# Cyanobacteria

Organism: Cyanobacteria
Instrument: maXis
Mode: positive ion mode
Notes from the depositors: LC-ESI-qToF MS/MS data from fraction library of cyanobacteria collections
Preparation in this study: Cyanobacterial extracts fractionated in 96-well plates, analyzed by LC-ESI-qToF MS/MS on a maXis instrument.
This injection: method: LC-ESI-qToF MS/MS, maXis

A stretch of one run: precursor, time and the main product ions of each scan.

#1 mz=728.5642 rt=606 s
{"peak_mz": [156.094, 158.967, 163.152, 176.142, 234.897, 252.877, 300.194, 306.234, 312.247, 320.869, 324.157, 337.105, 362.929, 391.281, 392.282, 393.146, 430.908, 456.836, 509.141, 556.347, 685.434, 728.560],
 "int": [7.0, 6.3, 7.2, 7.3, 6.1, 6.3, 8.9, 7.2, 7.6, 13.1, 7.9, 10.2, 6.4, 100.0, 21.2, 6.4, 7.4, 10.5, 6.7, 6.1, 10.4, 6.3]}

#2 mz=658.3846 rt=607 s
{"peak_mz": [150.126, 200.150, 219.140, 226.954, 228.136, 246.144, 247.159, 252.879, 256.138, 269.153, 274.145, 292.155, 310.169, 314.136, 375.168, 426.260, 456.837, 486.286, 524.828, 598.406, 631.443, 656.457],
 "int": [47.7, 34.5, 36.2, 48.3, 32.2, 50.0, 42.5, 51.2, 43.1, 32.8, 47.1, 100.0, 43.7, 33.3, 52.9, 40.2, 43.1, 99.4, 60.9, 43.7, 32.2, 47.1]}

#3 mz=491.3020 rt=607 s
{"peak_mz": [147.116, 158.967, 167.072, 201.012, 226.959, 238.910, 242.282, 243.285, 298.249, 330.249, 362.181, 363.055, 391.286, 392.288, 418.156, 426.285, 432.364, 448.354, 488.341, 488.847, 489.322, 489.520],
 "int": [50.5, 37.6, 47.5, 44.5, 63.4, 40.6, 100.0, 38.6, 43.6, 37.6, 40.6, 40.6, 40.6, 40.6, 38.6, 46.5, 49.5, 44.5, 44.5, 45.5, 62.4, 43.6]}

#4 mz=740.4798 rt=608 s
{"peak_mz": [158.963, 200.956, 217.136, 226.951, 227.954, 230.933, 260.128, 269.962, 340.171, 362.100, 362.927, 379.212, 421.242, 430.899, 451.390, 564.495, 565.495, 666.679, 681.680, 709.181, 737.501, 738.484],
 "int": [29.7, 37.2, 39.9, 100.0, 31.8, 35.8, 29.1, 29.1, 29.1, 33.1, 58.1, 57.5, 29.1, 29.1, 31.8, 80.4, 73.0, 28.4, 29.7, 33.1, 29.7, 35.1]}

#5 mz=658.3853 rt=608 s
{"peak_mz": [123.135, 201.130, 228.139, 246.154, 256.134, 274.148, 292.155, 293.159, 374.164, 396.222, 426.259, 427.268, 458.846, 486.287, 487.286, 538.386, 539.396, 546.301, 547.300, 598.410, 599.417, 600.416],
 "int": [24.1, 28.6, 33.2, 50.2, 43.6, 100.0, 63.1, 31.1, 36.9, 23.7, 35.7, 32.0, 27.8, 74.3, 35.7, 23.7, 40.7, 25.7, 33.2, 51.9, 36.5, 24.1]}

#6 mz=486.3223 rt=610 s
{"peak_mz": [116.055, 172.117, 219.911, 226.952, 250.100, 262.107, 266.147, 297.202, 320.047, 333.011, 352.822, 374.224, 375.231, 385.767, 391.286, 393.218, 416.351, 423.218, 441.140, 465.220],
 "int": [65.0, 60.0, 85.0, 78.4, 80.0, 63.3, 43.3, 61.7, 60.0, 58.4, 98.4, 100.0, 81.7, 86.7, 66.7, 66.7, 75.0, 65.0, 66.7, 58.4]}

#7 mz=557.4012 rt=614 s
{"peak_mz": [90.973, 140.980, 184.217, 220.930, 221.117, 277.181, 286.958, 323.335, 336.935, 341.042, 354.866, 388.257, 468.799, 486.354, 524.352, 525.364, 553.884, 554.376, 554.454, 554.883, 555.344, 555.406],
 "int": [55.9, 52.9, 66.2, 57.3, 75.0, 67.7, 55.9, 69.1, 52.9, 58.8, 55.9, 54.4, 57.3, 88.3, 57.3, 55.9, 64.7, 75.0, 73.5, 55.9, 54.4, 100.0]}

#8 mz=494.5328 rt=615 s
{"peak_mz": [91.068, 226.951, 226.992, 238.062, 242.290, 243.286, 270.318, 274.814, 345.911, 357.876, 360.333, 361.159, 362.929, 380.865, 414.287, 422.249, 431.323, 461.297, 475.541, 476.257, 491.338, 492.550],
 "int": [28.2, 100.0, 32.4, 29.6, 28.2, 30.3, 85.2, 35.2, 38.7, 35.9, 48.6, 33.1, 66.9, 32.4, 34.5, 35.9, 34.5, 31.7, 33.8, 31.0, 51.4, 33.8]}

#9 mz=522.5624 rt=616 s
{"peak_mz": [184.885, 227.220, 252.873, 262.910, 270.320, 271.327, 318.238, 318.873, 320.866, 321.876, 333.280, 371.167, 387.838, 388.847, 405.828, 413.259, 445.255, 481.292, 489.804, 519.238, 520.431, 520.576],
 "int": [37.4, 21.1, 37.4, 21.1, 100.0, 24.8, 21.6, 21.6, 38.4, 21.1, 25.3, 23.7, 22.1, 49.5, 21.6, 22.6, 21.6, 23.7, 26.3, 24.2, 24.2, 42.1]}

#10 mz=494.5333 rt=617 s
{"peak_mz": [184.893, 226.956, 240.259, 264.791, 276.936, 278.873, 288.930, 294.163, 320.863, 330.875, 342.849, 358.731, 362.921, 392.298, 413.266, 430.913, 430.942, 474.347, 486.347, 491.249, 491.332, 492.343],
 "int": [51.5, 100.0, 49.5, 51.5, 46.4, 50.5, 41.2, 40.2, 45.3, 42.2, 55.7, 56.7, 67.0, 41.2, 45.3, 47.4, 44.3, 46.4, 44.3, 46.4, 66.0, 47.4]}

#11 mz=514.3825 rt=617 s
{"peak_mz": [149.098, 158.963, 226.957, 242.929, 249.034, 265.267, 273.055, 308.885, 309.031, 313.008, 318.787, 320.866, 330.868, 333.123, 350.355, 442.328, 452.757, 453.791, 483.787, 510.854, 511.326, 511.866],
 "int": [82.5, 77.2, 68.4, 71.9, 68.4, 87.7, 70.1, 68.4, 66.6, 64.9, 71.9, 64.9, 89.5, 85.9, 75.4, 70.1, 66.6, 82.5, 70.1, 84.2, 100.0, 89.5]}

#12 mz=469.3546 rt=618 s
{"peak_mz": [128.964, 158.972, 184.893, 226.958, 251.168, 265.963, 336.930, 337.127, 403.253, 427.306, 431.322, 437.303, 464.958, 465.095, 466.238, 466.318, 466.536, 466.820, 467.264, 467.445, 467.542, 467.795],
 "int": [8.9, 13.7, 8.4, 11.6, 9.1, 8.4, 12.6, 10.3, 11.0, 19.6, 10.1, 9.4, 11.0, 11.9, 10.1, 9.4, 100.0, 10.1, 11.4, 8.4, 34.7, 11.2]}
